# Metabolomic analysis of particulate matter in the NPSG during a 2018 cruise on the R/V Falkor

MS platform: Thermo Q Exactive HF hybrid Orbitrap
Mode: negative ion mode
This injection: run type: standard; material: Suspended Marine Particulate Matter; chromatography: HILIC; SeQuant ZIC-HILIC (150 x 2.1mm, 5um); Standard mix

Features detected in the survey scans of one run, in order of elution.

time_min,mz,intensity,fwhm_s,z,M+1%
1.76,134.035,6.9e5,6,-,-
1.76,133.051,6.5e5,6,-,-
1.76,159.067,6.4e5,5,-,-
1.76,147.067,5.6e5,5,-,-
1.76,90.009,5.1e5,6,-,-
1.76,175.062,4.4e5,6,-,-
1.76,173.045,4.2e5,9,-,-
1.76,333.156,3.5e5,87,-,-
1.76,91.018,3.3e5,7,-,-
1.76,124.051,3.2e5,13,-,-
1.76,133.040,3.0e5,15,-,-
1.76,210.078,3.0e5,4,-,-
1.76,375.263,2.8e5,17,-,-
1.76,146.035,2.7e5,7,-,-
1.76,116.024,2.6e5,9,-,-
1.76,183.067,2.6e5,5,-,-
1.76,119.024,2.5e5,5,-,-
1.76,174.078,2.2e5,23,-,-
1.76,158.072,2.1e5,16,-,-
1.76,191.093,2.1e5,18,-,-
1.76,317.125,1.8e5,10,-,-
1.76,243.100,1.7e5,4,-,-
1.76,60.979,1.7e5,10,-,-
1.76,150.030,1.6e5,8,-,-
1.76,227.092,1.1e5,18,-,-
1.78,317.093,2.1e5,12,-,-
1.78,135.067,2.0e5,5,-,-
1.78,100.039,1.7e5,9,-,-
1.78,353.125,1.4e5,5,-,-
1.79,121.051,9.3e5,6,-,-
1.79,130.040,8.9e5,5,-,-
1.79,171.067,7.9e5,6,-,-
1.79,107.043,6.9e5,6,-,-
1.79,60.967,6.8e5,8,-,-
1.79,186.078,6.1e5,5,-,-
1.79,163.062,4.9e5,6,-,-
1.79,198.078,4.2e5,5,-,-
1.79,374.257,4.1e5,17,-,-
1.79,144.056,4.0e5,6,-,-
1.79,189.078,3.4e5,6,-,-
1.79,172.062,3.1e5,7,-,-
1.79,119.060,2.8e5,16,-,-
1.79,199.043,2.7e5,5,-,-
1.79,156.056,2.6e5,7,-,-
1.79,190.073,2.1e5,4,-,-
1.79,161.046,1.7e5,5,-,-
1.79,184.062,1.7e5,5,-,-
1.79,164.046,1.6e5,4,-,-
1.79,83.049,1.4e5,12,-,-
1.79,166.061,1.3e5,9,-,-
1.81,227.317,2.1e5,9,-,-
1.81,213.073,1.6e5,22,-,-
1.82,289.099,9.3e5,10,1,21
1.82,143.107,8.5e5,18,-,-
1.82,61.036,2.7e5,35,-,-
1.82,356.248,2.5e5,18,-,-
1.82,331.177,1.5e5,6,-,-
1.82,351.218,1.3e5,9,-,-
1.84,247.119,8.9e5,6,-,-
1.84,60.974,1.7e5,32,-,-
1.86,135.970,3.1e5,68,-,-
1.86,117.091,1.3e5,40,-,-
1.86,277.166,1.2e5,32,-,-
1.87,96.976,1.5e5,22,-,-
1.87,177.091,1.5e5,10,-,-
1.89,361.284,7.3e5,18,1,31
1.89,217.108,3.1e5,37,-,-
1.89,183.102,1.5e5,22,-,-
1.90,360.278,4.0e5,16,-,-
1.90,187.061,3.9e5,9,-,-
1.90,376.272,2.2e5,23,-,-
1.90,372.243,1.6e5,16,-,-
1.90,315.145,1.2e5,30,-,-
1.92,373.250,3.2e5,14,-,-
1.92,273.098,3.1e5,6,-,-
1.92,325.083,1.8e5,14,-,-
1.92,375.203,1.8e5,48,-,-
1.93,121.028,6.8e5,5,-,-
1.93,60.870,6.1e5,10,-,-
1.93,377.279,4.6e5,17,1,33
1.93,103.039,3.7e5,10,-,-
1.93,235.119,3.2e5,44,-,-
1.93,227.315,2.2e5,31,-,-
1.93,388.113,1.5e5,8,-,-
1.93,185.118,1.4e5,22,-,-
1.93,263.114,1.3e5,7,-,-
1.93,240.043,1.2e5,5,-,-
1.96,61.017,7.1e5,5,-,-
1.96,267.059,6.1e5,9,2,43
1.96,129.091,5.0e5,16,-,-
1.96,60.967,4.8e5,7,-,-
1.96,233.103,4.0e5,18,-,-
1.96,305.125,1.5e5,51,-,-
1.96,136.076,1.4e5,24,-,-
1.96,535.126,1.3e5,4,-,-
1.98,242.176,1.8e5,10,-,-
1.99,65.013,9.4e5,5,-,-
1.99,121.051,9.1e5,4,-,-
1.99,120.056,9.0e5,4,-,-
1.99,130.040,8.7e5,4,-,-
1.99,105.045,7.8e5,4,-,-
1.99,171.067,7.5e5,4,-,-
1.99,148.051,6.8e5,5,-,-
1.99,134.035,6.7e5,5,-,-
1.99,159.067,6.7e5,5,-,-
1.99,136.051,6.7e5,5,-,-
1.99,157.051,6.5e5,4,-,-
1.99,133.051,6.4e5,4,-,-
1.99,163.062,6.2e5,4,-,-
1.99,131.035,5.9e5,5,-,-
1.99,150.066,5.5e5,6,-,-
1.99,186.078,4.6e5,5,-,-
1.99,147.067,4.6e5,4,-,-
1.99,111.055,4.2e5,5,-,-
1.99,162.067,4.0e5,4,-,-
1.99,122.035,3.9e5,6,-,-
1.99,175.062,3.8e5,6,-,-
1.99,173.082,3.7e5,5,-,-
1.99,124.051,3.6e5,5,-,-
1.99,189.078,3.5e5,4,-,-
1.99,198.078,3.1e5,5,-,-
1.99,160.051,2.9e5,7,-,-
1.99,134.071,2.5e5,5,-,-
1.99,93.008,2.4e5,19,-,-
1.99,137.035,2.3e5,6,-,-
1.99,225.089,2.3e5,10,-,-
1.99,121.040,2.2e5,4,-,-
1.99,184.062,2.0e5,8,-,-
1.99,158.911,1.9e5,10,-,-
1.99,135.067,1.7e5,16,-,-
1.99,135.055,1.3e5,23,-,-
1.99,123.019,1.3e5,10,-,-
1.99,319.141,1.2e5,7,-,-
1.99,188.094,1.2e5,9,-,-
2.01,92.024,8.8e5,5,-,-
2.01,82.040,6.9e5,5,-,-
2.01,82.029,6.4e5,5,-,-
2.01,138.066,4.2e5,5,-,-
2.01,172.062,2.5e5,6,-,-
2.01,185.027,2.2e5,13,-,-
2.01,202.073,1.8e5,14,-,-
2.01,67.029,1.8e5,8,-,-
2.01,74.024,1.7e5,8,-,-
2.01,152.046,1.6e5,8,-,-
2.01,207.012,1.5e5,6,-,-
2.01,119.060,1.4e5,20,-,-
2.01,176.843,1.3e5,6,-,-
2.01,158.046,1.2e5,11,-,-
2.01,127.050,1.2e5,6,-,-
2.02,201.113,2.8e5,16,-,-
2.02,160.911,2.1e5,6,-,-
2.02,213.113,1.8e5,16,-,-
2.02,60.979,1.8e5,16,-,-
2.04,163.076,9.8e5,12,-,-
2.04,215.092,7.0e5,16,1,17
2.04,146.024,1.6e5,20,-,-
2.05,119.024,1.5e5,20,-,-
2.07,60.870,5.2e5,13,-,-
2.07,112.984,2.1e5,6,-,-
2.08,549.162,2.0e5,8,-,-
2.08,349.188,1.2e5,11,-,-
2.10,231.087,8.0e5,11,-,-
2.10,122.035,1.9e5,6,-,-
2.10,146.035,1.9e5,19,-,-
2.10,183.067,1.8e5,26,-,-
2.10,243.171,1.4e5,12,-,-
2.11,140.968,4.1e5,6,-,-
2.11,200.094,1.5e5,9,-,-
2.11,83.049,1.2e5,5,-,-
2.13,118.040,5.3e5,13,-,-
2.13,191.071,4.0e5,5,-,-
2.13,171.102,3.0e5,23,-,-
2.13,187.097,2.5e5,10,-,-
2.13,391.198,1.7e5,100,-,-
2.13,210.078,1.4e5,7,-,-
2.14,93.033,9.1e5,20,-,-
2.14,259.119,6.5e5,52,-,-
2.14,291.145,5.8e5,5,-,-
2.14,73.028,5.5e5,5,-,-
2.14,393.274,5.4e5,5,-,-
2.14,331.109,5.2e5,5,-,-
2.14,185.082,4.5e5,9,-,-
2.14,392.267,3.9e5,5,-,-
2.14,219.087,3.9e5,61,-,-
2.14,317.161,3.5e5,40,-,-
2.14,307.140,2.4e5,10,-,-
2.14,391.261,2.3e5,4,-,-
2.14,229.156,2.1e5,5,-,-
2.14,219.066,1.9e5,5,-,-
2.14,620.994,1.9e5,4,-,-
2.14,229.108,1.8e5,14,-,-
2.14,300.193,1.8e5,5,-,-
2.14,315.145,1.7e5,19,-,-
2.14,199.097,1.7e5,15,-,-
2.14,241.108,1.6e5,65,-,-
2.14,243.088,1.6e5,24,-,-
2.14,235.082,1.5e5,6,-,-
2.14,223.061,1.5e5,8,-,-
2.14,301.166,1.4e5,14,-,-
2.14,331.177,1.4e5,14,-,-
2.14,133.040,1.3e5,14,-,-
2.14,123.044,1.3e5,11,-,-
2.14,345.156,1.2e5,10,-,-
2.14,293.125,1.2e5,7,-,-
2.16,289.130,7.8e5,11,-,-
2.16,201.077,6.3e5,5,-,-
2.16,531.055,4.7e5,4,-,-
2.16,335.172,4.4e5,5,-,-
2.16,237.124,4.3e5,104,-,-
2.16,529.058,3.3e5,3,-,-
2.16,275.114,3.3e5,15,-,-
2.16,206.082,2.9e5,4,-,-
2.16,219.124,2.7e5,5,-,-
2.16,157.086,2.3e5,7,-,-
2.16,227.092,2.0e5,10,-,-
2.16,257.103,1.9e5,34,-,-
2.16,229.072,1.8e5,9,-,-
2.16,303.145,1.7e5,16,-,-
2.16,515.178,1.6e5,4,-,-
2.16,169.086,1.5e5,35,-,-
2.16,459.120,1.5e5,5,-,-
2.16,363.167,1.3e5,14,-,-
2.16,225.113,1.2e5,7,-,-
2.18,348.086,4.1e5,4,-,-
2.18,243.124,3.8e5,23,-,-
2.18,245.103,3.5e5,13,-,-
2.18,83.013,3.4e5,5,-,-
2.18,217.072,3.3e5,7,-,-
2.18,115.039,2.8e5,19,-,-
2.18,406.110,2.1e5,5,-,-
2.18,127.075,1.8e5,6,-,-
2.18,363.099,1.5e5,10,-,-
2.18,261.098,1.5e5,11,-,-
2.18,80.916,1.5e5,12,-,-
2.18,139.075,1.3e5,11,-,-
2.18,125.060,1.2e5,9,-,-
2.19,61.009,1.8e5,52,-,-
2.19,329.161,1.2e5,13,-,-
2.21,60.974,1.6e5,45,-,-
2.21,111.044,1.4e5,12,-,-
2.21,560.876,1.2e5,11,-,-
2.22,61.017,7.0e5,5,-,-
2.22,166.054,6.4e5,32,-,-
2.22,158.911,1.3e5,9,-,-
2.24,174.055,1.2e5,20,-,-
2.25,74.024,1.3e5,7,-,-
2.27,92.024,9.3e5,4,-,-
2.27,68.013,8.1e5,4,-,-
2.27,105.045,7.5e5,7,-,-
2.27,82.040,7.1e5,4,-,-
2.27,136.051,7.0e5,4,-,-
2.27,66.009,5.9e5,5,-,-
2.27,123.055,5.7e5,6,-,-
2.27,107.043,5.7e5,4,-,-
2.27,171.067,5.6e5,8,-,-
2.27,122.035,5.4e5,5,-,-
2.27,110.035,4.9e5,5,-,-
2.27,186.078,4.4e5,6,-,-
2.27,140.968,3.3e5,4,-,-
2.27,200.963,3.0e5,6,-,-
2.27,98.024,2.9e5,27,-,-
2.27,97.065,2.6e5,21,-,-
2.27,149.046,2.6e5,4,-,-
2.27,108.019,2.0e5,7,-,-
2.27,160.051,1.8e5,5,-,-
2.27,110.043,1.7e5,6,-,-
2.27,190.073,1.7e5,25,-,-
2.27,117.055,1.2e5,12,-,-
2.28,129.055,4.6e5,39,-,-
2.28,83.049,1.5e5,8,-,-
2.28,269.067,1.4e5,5,-,-
2.30,61.002,4.8e5,4,-,-
2.30,61.027,2.7e5,10,-,-
2.30,135.044,1.9e5,14,-,-
2.30,79.956,1.7e5,23,-,-
2.30,249.098,1.3e5,14,-,-
2.30,119.034,1.2e5,8,-,-
2.30,133.984,1.1e5,9,-,-
2.31,90.970,5.7e5,16,-,-
2.31,213.073,1.5e5,8,-,-
2.33,132.983,3.1e5,18,-,-
2.33,102.027,2.5e5,18,-,-
2.33,300.980,1.5e5,16,-,-
2.34,114.935,4.3e5,12,-,-
2.34,296.083,4.3e5,24,-,-
2.34,336.063,1.6e5,19,-,-
2.36,236.093,2.3e5,15,-,-
2.36,172.976,1.9e5,26,-,-
2.36,151.039,1.3e5,18,-,-
2.37,117.055,1.1e5,7,-,-
2.39,60.870,4.6e5,4,-,-
2.41,101.060,7.3e5,31,-,-
2.41,205.127,5.4e5,22,-,-
2.41,114.935,4.5e5,13,-,-
2.41,146.024,1.5e5,6,-,-
2.43,60.870,6.3e5,7,-,-
2.43,85.028,4.7e5,45,-,-
2.43,157.015,1.9e5,9,-,-
2.45,263.114,1.6e5,60,-,-
2.46,131.035,5.8e5,6,-,-
2.46,134.035,5.5e5,7,-,-
2.46,118.040,5.2e5,6,-,-
2.46,110.035,3.6e5,4,-,-
2.46,227.312,1.9e5,17,-,-
2.46,399.130,1.7e5,22,-,-
2.46,226.054,1.3e5,17,-,-
2.48,61.017,5.9e5,13,-,-
2.48,188.064,1.5e5,20,-,-
2.49,65.997,5.3e5,17,-,-
2.49,60.967,5.1e5,9,-,-
2.51,60.983,9.8e5,22,-,-
2.51,284.268,1.8e5,32,-,-
2.51,84.008,1.7e5,95,-,-
2.54,162.959,1.7e5,6,-,-
2.55,146.071,2.0e5,22,-,-
2.55,238.949,1.6e5,25,-,-
2.55,146.024,1.4e5,28,-,-
2.55,158.008,1.2e5,23,-,-
2.57,214.079,1.4e5,11,-,-
2.57,380.065,1.2e5,15,-,-
2.58,128.034,1.2e5,10,-,-
2.60,209.045,1.4e5,24,-,-
2.62,303.145,1.2e5,13,-,-
2.63,65.013,6.3e5,9,-,-
2.63,68.013,5.0e5,9,-,-
2.63,75.008,4.9e5,30,-,-
2.63,121.040,2.5e5,21,-,-
2.63,97.040,2.3e5,10,-,-
2.63,60.973,1.4e5,14,-,-
2.63,247.119,1.2e5,15,-,-
2.65,82.040,6.6e5,14,-,-
2.65,124.051,2.9e5,16,-,-
2.65,93.008,1.8e5,9,-,-
2.65,119.060,1.2e5,7,-,-
2.66,74.024,1.6e5,15,-,-
2.66,391.198,1.6e5,21,-,-
2.66,169.086,1.2e5,20,-,-
2.68,215.165,1.2e5,6,-,-
2.69,105.045,5.4e5,12,-,-
2.69,123.055,5.0e5,16,-,-
2.69,120.056,4.8e5,12,-,-
2.69,130.040,4.7e5,21,-,-
2.69,148.051,4.6e5,13,-,-
2.69,121.051,4.4e5,13,-,-
2.69,163.062,3.8e5,14,-,-
2.69,150.066,3.8e5,19,-,-
2.69,134.035,3.7e5,10,-,-
2.69,61.027,2.9e5,36,-,-
2.69,214.081,2.2e5,21,-,-
2.69,96.008,1.7e5,21,-,-
2.69,100.039,1.6e5,37,-,-
2.69,160.051,1.5e5,7,-,-
2.69,227.092,1.2e5,5,-,-
2.71,92.024,6.6e5,13,-,-
2.71,82.029,6.5e5,13,-,-
2.71,136.051,5.1e5,13,-,-
2.71,81.045,4.4e5,13,-,-
2.71,138.066,4.1e5,7,-,-
2.71,133.051,3.7e5,16,-,-
2.71,300.980,3.1e5,8,-,-
2.71,312.902,1.4e5,13,-,-
2.72,60.979,1.4e5,10,-,-
2.74,89.023,1.3e5,26,-,-
2.75,117.018,1.3e5,11,-,-
2.77,60.957,1.8e5,13,-,-
2.78,60.967,4.1e5,11,-,-
2.78,229.108,1.4e5,33,-,-
2.80,141.000,1.1e5,13,-,-
2.81,375.203,1.3e5,46,-,-
2.81,99.925,1.1e5,13,-,-
2.83,60.870,4.4e5,6,-,-
2.83,241.108,1.5e5,14,-,-
2.84,61.017,4.0e5,13,-,-
2.86,188.939,1.5e5,25,-,-
2.87,228.932,1.6e5,32,-,-
2.87,245.140,1.3e5,15,-,-
2.89,560.876,6.8e5,51,-,-
2.89,96.959,2.9e5,21,-,-
2.89,162.959,1.8e5,25,-,-
2.89,285.135,1.1e5,13,-,-
2.90,60.967,3.9e5,6,-,-
2.90,227.093,1.4e5,8,-,-
2.90,61.005,1.3e5,11,-,-
2.90,399.130,1.2e5,5,-,-
2.92,125.899,4.1e5,26,-,-
2.93,124.990,6.0e5,20,-,-
2.93,99.019,2.1e5,15,-,-
2.93,111.044,1.3e5,13,-,-
2.95,417.839,3.3e5,19,-,-
2.95,649.810,2.3e5,7,-,-
2.95,506.772,2.0e5,13,-,-
2.95,651.808,1.9e5,19,-,-
2.95,348.870,1.8e5,30,-,-
2.95,204.872,1.6e5,16,-,-
2.96,60.870,5.2e5,6,-,-
2.96,135.944,3.8e5,52,-,-
2.96,130.930,3.6e5,21,-,-
2.96,115.939,3.4e5,16,-,-
2.96,419.837,2.6e5,22,-,-
2.96,385.731,2.5e5,10,-,-
